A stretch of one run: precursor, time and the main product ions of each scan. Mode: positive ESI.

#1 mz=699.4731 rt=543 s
117.090 1
157.102 1
175.129 1
389.248 1
447.290 2
505.329 1
563.366 1
679.458 1
697.456 1
699.473 100

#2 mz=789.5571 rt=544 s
358.277 2
397.270 2
415.279 2
786.511 4
787.013 2
787.426 6
787.486 3
787.532 6
787.932 2
789.559 100

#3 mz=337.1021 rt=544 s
298.310 21
317.294 13
335.177 7
335.223 4
335.308 8
337.104 100

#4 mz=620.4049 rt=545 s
393.969 17
415.969 12
455.983 14
475.991 22
477.984 33
540.001 100
558.013 31
617.465 33
618.481 12
620.409 71

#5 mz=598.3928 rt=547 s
147.116 4
247.130 6
261.142 5
318.212 7
397.375 5
595.383 12
595.430 28
596.060 5
596.430 18
598.395 100

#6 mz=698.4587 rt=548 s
117.091 3
337.104 8
560.496 6
658.474 6
695.493 4
696.402 3
696.464 4
696.536 3
696.593 3
698.461 100

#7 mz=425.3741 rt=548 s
107.082 9
109.101 14
135.116 9
149.132 11
161.131 8
175.146 8
187.148 11
215.178 10
422.377 100
423.379 70

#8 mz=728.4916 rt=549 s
175.132 1
414.297 2
447.289 2
724.963 2
725.492 24
725.826 24
726.161 17
726.498 10
726.827 4
728.493 100

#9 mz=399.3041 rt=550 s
109.101 3
135.116 4
145.102 4
147.117 4
149.133 4
397.299 3
399.306 100

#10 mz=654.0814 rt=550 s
117.089 5
337.101 71
338.106 19
447.292 4
651.397 4
651.447 6
651.579 4
652.415 6
652.527 4
654.082 100

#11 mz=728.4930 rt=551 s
175.131 1
414.295 2
447.286 1
505.330 1
725.491 12
725.825 15
726.160 11
726.495 4
726.831 2
728.492 100

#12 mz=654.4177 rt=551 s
175.132 4
337.100 58
338.105 19
447.285 4
651.420 6
651.468 4
652.169 5
652.411 7
652.505 4
654.419 100

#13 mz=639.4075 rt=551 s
117.089 3
186.122 2
359.217 3
361.226 4
636.413 6
636.920 9
637.177 8
637.431 13
637.685 5
639.406 100

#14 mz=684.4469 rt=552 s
294.242 3
540.520 8
680.946 5
681.434 10
681.516 4
681.590 7
681.915 4
682.442 4
682.595 4
684.448 100

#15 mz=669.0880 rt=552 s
371.253 8
599.423 100
600.425 26
621.405 19
647.065 7
665.482 8
666.496 10
667.450 14
667.508 22
669.094 53

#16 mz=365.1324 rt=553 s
90.976 18
105.033 4
158.964 6
184.885 3
226.948 5
243.097 5
300.872 3
363.338 4
365.132 100

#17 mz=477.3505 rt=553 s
462.404 7
475.293 3
475.344 4
477.349 100

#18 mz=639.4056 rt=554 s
283.261 4
359.214 4
361.232 4
636.411 11
636.918 12
637.174 8
637.429 21
637.509 4
637.681 4
639.407 100

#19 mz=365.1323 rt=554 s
90.975 34
105.034 5
158.963 19
226.947 7
243.095 8
365.133 100

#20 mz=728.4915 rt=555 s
337.100 1
339.265 2
414.296 7
415.299 1
725.489 10
725.827 12
726.160 9
726.496 5
726.827 2
728.491 100

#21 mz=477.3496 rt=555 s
305.128 5
306.130 11
361.190 7
362.192 18
363.197 6
462.405 6
463.404 5
474.349 4
475.328 4
477.350 100

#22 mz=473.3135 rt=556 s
249.063 23
305.127 53
306.130 12
361.188 100
362.193 27
417.247 17
418.256 7
470.234 4
471.251 4
471.342 31

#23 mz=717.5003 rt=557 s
117.090 50
175.131 39
389.249 68
438.281 45
447.284 47
505.326 70
621.414 37
713.968 62
714.472 73
715.480 100

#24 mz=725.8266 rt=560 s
467.303 4
496.327 3
593.319 3
621.318 4
667.320 4
722.463 4
722.792 4
723.386 22
723.490 10
725.825 100

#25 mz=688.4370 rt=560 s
306.275 4
331.206 3
357.274 7
684.931 3
685.451 11
685.515 5
685.959 4
686.460 3
686.516 4
688.437 100

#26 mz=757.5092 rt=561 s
117.088 1
175.130 1
447.287 1
474.252 1
505.329 1
563.362 1
754.494 4
755.487 2
755.546 2
757.509 100

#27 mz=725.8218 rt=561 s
409.263 3
438.277 3
525.346 3
593.322 3
621.314 3
722.464 6
723.122 3
723.383 11
723.490 8
725.822 100

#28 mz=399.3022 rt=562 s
397.289 4
399.304 100

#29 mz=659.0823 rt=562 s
357.277 4
447.287 3
655.346 4
655.448 3
655.847 5
656.348 4
657.356 3
657.397 3
657.468 6
659.085 100

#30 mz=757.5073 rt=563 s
117.089 1
389.245 1
447.286 1
505.326 1
563.367 1
679.452 1
754.484 1
755.502 1
755.548 1
757.508 100

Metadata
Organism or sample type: Homo sapiens
Instrument: impact
Study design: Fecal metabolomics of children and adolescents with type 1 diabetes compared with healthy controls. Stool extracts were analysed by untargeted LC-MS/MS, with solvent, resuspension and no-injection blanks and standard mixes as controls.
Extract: methanol-water (1:1)
Material: feces
Clinical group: type 1 diabetes
Method: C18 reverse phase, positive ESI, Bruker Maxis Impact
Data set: SEED Grants - - Fecal
